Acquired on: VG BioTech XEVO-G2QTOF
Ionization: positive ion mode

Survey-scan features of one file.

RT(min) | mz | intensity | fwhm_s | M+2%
1.98 | 138.090 | 5.1e2 | 1 | -
1.99 | 241.150 | 5.5e2 | 1 | -
1.99 | 151.074 | 1.0e3 | 1 | -
1.99 | 197.081 | 1.4e3 | 4 | -
2.00 | 211.060 | 5.9e2 | 1 | -
2.00 | 212.092 | 1.4e3 | 4 | -
2.00 | 195.066 | 6.8e2 | 1 | -
2.01 | 476.118 | 7.1e2 | 1 | -
2.01 | 211.061 | 7.7e2 | 2 | -
2.01 | 175.086 | 1.2e3 | 2 | -
2.02 | 476.123 | 5.6e2 | 1 | -
2.02 | 124.039 | 6.6e2 | 3 | -
2.03 | 120.080 | 5.0e2 | 5 | -
2.04 | 195.065 | 4.8e2 | 1 | -
2.04 | 150.055 | 5.5e2 | 3 | -
2.04 | 209.091 | 4.5e2 | 2 | -
2.04 | 476.119 | 1.2e3 | 3 | -
2.04 | 318.040 | 7.6e2 | 1 | -
2.04 | 582.161 | 6.1e2 | 1 | -
2.04 | 291.082 | 5.4e2 | 1 | -
2.05 | 432.222 | 1.3e3 | 3 | -
2.05 | 306.100 | 1.1e3 | 2 | -
2.05 | 163.059 | 5.0e2 | 2 | -
2.05 | 145.049 | 1.1e3 | 2 | -
2.05 | 166.086 | 1.0e3 | 8 | -
2.05 | 172.060 | 5.3e2 | 1 | -
2.05 | 127.039 | 6.6e2 | 6 | -
2.05 | 400.144 | 4.6e2 | 1 | -
2.06 | 229.107 | 7.8e2 | 3 | -
2.06 | 319.047 | 6.9e2 | 3 | -
2.06 | 216.087 | 4.9e2 | 1 | -
2.06 | 233.982 | 8.2e2 | 2 | -
2.06 | 85.028 | 5.1e2 | 5 | -
2.06 | 480.239 | 5.4e2 | 1 | -
2.06 | 371.149 | 4.8e2 | 0 | -
2.07 | 400.142 | 5.1e2 | 1 | -
2.07 | 582.157 | 5.4e2 | 2 | -
2.08 | 172.057 | 5.0e2 | 1 | -
2.09 | 400.147 | 6.8e2 | 2 | -
2.09 | 606.233 | 6.2e2 | 4 | -
2.11 | 181.048 | 6.2e2 | 2 | -
2.12 | 209.045 | 7.5e2 | 2 | -
2.12 | 286.144 | 5.0e2 | 2 | -
2.12 | 281.112 | 6.5e2 | 3 | -
2.12 | 309.200 | 8.1e2 | 3 | -
2.13 | 353.089 | 6.0e2 | 1 | -
2.13 | 127.070 | 4.7e2 | 2 | -
2.13 | 356.098 | 4.7e2 | 0 | -
2.13 | 181.049 | 8.3e2 | 1 | -
2.14 | 309.198 | 5.7e2 | 1 | -
2.14 | 144.101 | 4.6e2 | 1 | -
2.14 | 467.049 | 9.3e2 | 1 | -
2.14 | 460.220 | 7.3e2 | 2 | -
2.15 | 181.060 | 7.1e2 | 1 | -
2.16 | 179.034 | 5.5e2 | 1 | -
2.16 | 460.213 | 5.0e2 | 2 | -
2.16 | 356.105 | 1.3e3 | 4 | -
2.16 | 409.049 | 4.7e2 | 1 | -
2.16 | 146.165 | 6.5e2 | 5 | -
2.16 | 313.092 | 6.5e2 | 3 | -
2.16 | 186.956 | 4.5e2 | 1 | -
2.16 | 190.108 | 5.9e2 | 2 | -
2.16 | 413.186 | 5.1e2 | 1 | -
2.16 | 139.039 | 8.3e2 | 4 | -
2.16 | 468.055 | 4.5e2 | 2 | -
2.17 | 321.095 | 8.0e2 | 2 | -
2.17 | 426.024 | 7.3e2 | 5 | -
2.17 | 371.097 | 9.1e2 | 2 | -
2.17 | 606.233 | 5.0e2 | 1 | -
2.17 | 313.087 | 5.0e2 | 1 | -
2.17 | 353.086 | 1.2e3 | 2 | -
2.17 | 197.045 | 6.1e2 | 2 | -
2.18 | 259.125 | 5.1e2 | 2 | -
2.18 | 137.024 | 4.6e2 | 3 | -
2.18 | 467.052 | 1.2e3 | 4 | -
2.18 | 328.197 | 5.7e2 | 2 | -
2.18 | 249.126 | 7.5e2 | 1 | -
2.18 | 157.049 | 5.9e2 | 2 | -
2.18 | 426.018 | 7.4e2 | 1 | -
2.18 | 373.108 | 6.9e2 | 1 | -
2.19 | 413.195 | 5.4e2 | 1 | -
2.19 | 259.129 | 6.2e2 | 2 | -
2.20 | 186.954 | 5.4e2 | 2 | -
2.20 | 181.053 | 5.1e2 | 1 | -
2.20 | 454.648 | 4.6e2 | 2 | -
2.21 | 259.130 | 5.2e2 | 1 | -
2.21 | 146.089 | 4.6e2 | 2 | -
2.21 | 250.129 | 8.4e2 | 4 | -
2.22 | 123.044 | 1.1e3 | 3 | -
2.22 | 182.984 | 4.8e2 | 1 | -
2.22 | 139.041 | 4.6e2 | 1 | -
2.22 | 125.065 | 8.9e2 | 3 | -
2.22 | 232.097 | 9.4e2 | 3 | -
2.22 | 250.125 | 6.9e2 | 2 | -
2.23 | 356.103 | 5.1e2 | 2 | -
2.23 | 235.114 | 4.9e2 | 3 | -
2.24 | 181.051 | 5.0e2 | 1 | -
2.24 | 373.112 | 8.0e2 | 2 | -
2.25 | 181.048 | 5.0e2 | 2 | -
2.25 | 138.054 | 7.2e2 | 3 | -
2.25 | 167.074 | 5.2e2 | 1 | -
2.26 | 337.089 | 4.7e2 | 3 | -
2.26 | 192.065 | 9.2e2 | 3 | -
2.27 | 605.232 | 6.0e2 | 2 | -
2.27 | 149.059 | 1.1e3 | 3 | -
2.27 | 131.049 | 1.1e3 | 2 | -
2.27 | 538.192 | 5.1e2 | 1 | -
2.28 | 209.092 | 1.1e3 | 3 | -
2.29 | 361.139 | 8.8e2 | 3 | -
2.29 | 121.065 | 1.4e3 | 3 | -
2.29 | 138.091 | 1.1e3 | 3 | -
2.30 | 197.080 | 1.6e3 | 3 | 7
2.30 | 135.067 | 1.5e3 | 3 | -
2.30 | 137.058 | 6.6e2 | 3 | -
2.30 | 158.071 | 1.3e3 | 3 | -
2.30 | 168.065 | 9.8e2 | 3 | -
2.31 | 138.092 | 5.4e2 | 1 | -
2.31 | 283.164 | 7.5e2 | 2 | -
2.31 | 413.191 | 6.7e2 | 2 | -
2.31 | 427.210 | 4.6e2 | 1 | -
2.31 | 171.993 | 5.3e2 | 2 | -
2.31 | 186.956 | 5.3e2 | 6 | -
2.32 | 128.950 | 5.0e2 | 4 | -
2.32 | 603.218 | 1.2e3 | 2 | -
2.32 | 454.642 | 7.5e2 | 1 | -
2.32 | 141.958 | 7.1e2 | 4 | -
2.33 | 188.037 | 1.3e3 | 3 | -
2.33 | 270.597 | 6.7e2 | 1 | -
2.33 | 604.224 | 4.5e2 | 5 | -
2.33 | 128.949 | 5.7e2 | 2 | -
2.33 | 250.096 | 5.5e2 | 3 | -
2.33 | 286.100 | 4.5e2 | 1 | -
2.33 | 270.593 | 7.7e2 | 1 | -
2.33 | 186.955 | 6.7e2 | 3 | -
2.33 | 280.112 | 4.6e2 | 1 | -
2.34 | 210.112 | 6.6e2 | 2 | -
2.34 | 247.592 | 4.7e2 | 2 | -
2.34 | 558.202 | 5.7e2 | 2 | -
2.34 | 428.165 | 1.0e3 | 2 | -
2.34 | 158.079 | 5.0e2 | 1 | -
2.34 | 182.985 | 5.1e2 | 4 | -
2.35 | 557.209 | 1.4e3 | 4 | -
2.35 | 162.572 | 6.1e2 | 2 | -
2.35 | 324.135 | 5.8e2 | 3 | -
2.35 | 281.093 | 6.1e2 | 3 | -
2.35 | 280.104 | 6.1e2 | 1 | -
2.35 | 128.952 | 4.8e2 | 1 | -
2.35 | 481.173 | 9.6e2 | 3 | -
2.35 | 286.100 | 5.4e2 | 1 | -
2.35 | 269.086 | 4.6e2 | 1 | -
2.35 | 247.091 | 1.5e3 | 3 | -
2.35 | 481.179 | 7.3e2 | 2 | -
2.35 | 483.193 | 7.2e2 | 1 | -
2.35 | 355.147 | 7.1e2 | 2 | -
2.36 | 382.185 | 1.4e3 | 3 | -
2.36 | 130.966 | 8.8e2 | 10 | -
2.36 | 355.152 | 7.7e2 | 3 | -
2.36 | 305.564 | 5.3e2 | 1 | -
2.36 | 410.138 | 5.0e2 | 2 | -
2.36 | 271.095 | 4.6e2 | 1 | -
2.36 | 557.217 | 1.0e3 | 1 | -
2.36 | 145.061 | 6.6e2 | 2 | -
2.36 | 227.098 | 1.0e3 | 3 | -
2.36 | 270.595 | 9.8e2 | 3 | -
2.36 | 604.216 | 5.2e2 | 1 | -
2.36 | 305.062 | 1.1e3 | 3 | -
2.36 | 241.591 | 6.5e2 | 2 | -
2.37 | 280.111 | 4.9e2 | 1 | -
2.37 | 558.212 | 4.8e2 | 1 | -
2.37 | 605.231 | 4.8e2 | 2 | -
2.37 | 281.098 | 6.2e2 | 1 | -
2.37 | 221.093 | 8.3e2 | 2 | -
2.37 | 483.200 | 7.8e2 | 1 | -
2.37 | 128.950 | 6.3e2 | 0 | -
2.37 | 385.113 | 7.2e2 | 1 | -
2.37 | 286.101 | 5.5e2 | 1 | -
2.38 | 359.089 | 5.9e2 | 2 | -
2.38 | 227.101 | 7.2e2 | 1 | -
2.38 | 384.116 | 5.8e2 | 1 | -
2.38 | 241.589 | 4.9e2 | 1 | -
2.38 | 186.955 | 5.6e2 | 4 | -
2.38 | 382.194 | 4.6e2 | 1 | -
2.39 | 169.050 | 5.3e2 | 2 | -
2.41 | 221.126 | 1.1e3 | 1 | -
2.41 | 503.279 | 5.0e2 | 2 | -
2.41 | 164.042 | 1.4e3 | 3 | -
2.41 | 557.207 | 4.5e2 | 2 | -
2.42 | 115.086 | 8.7e2 | 4 | -
2.42 | 204.101 | 6.1e2 | 2 | -
2.42 | 89.107 | 5.6e2 | 3 | -
2.42 | 554.175 | 4.9e2 | 2 | -
2.42 | 804.318 | 4.6e2 | 1 | 31
2.42 | 251.465 | 1.2e3 | 1 | -
2.42 | 554.187 | 5.7e2 | 1 | -
2.43 | 267.133 | 9.9e2 | 2 | -
2.43 | 283.128 | 5.5e2 | 1 | -
2.43 | 605.269 | 4.9e2 | 1 | -
2.43 | 308.200 | 6.0e2 | 1 | -
2.44 | 265.118 | 1.2e3 | 5 | -
2.44 | 232.096 | 8.7e2 | 2 | -
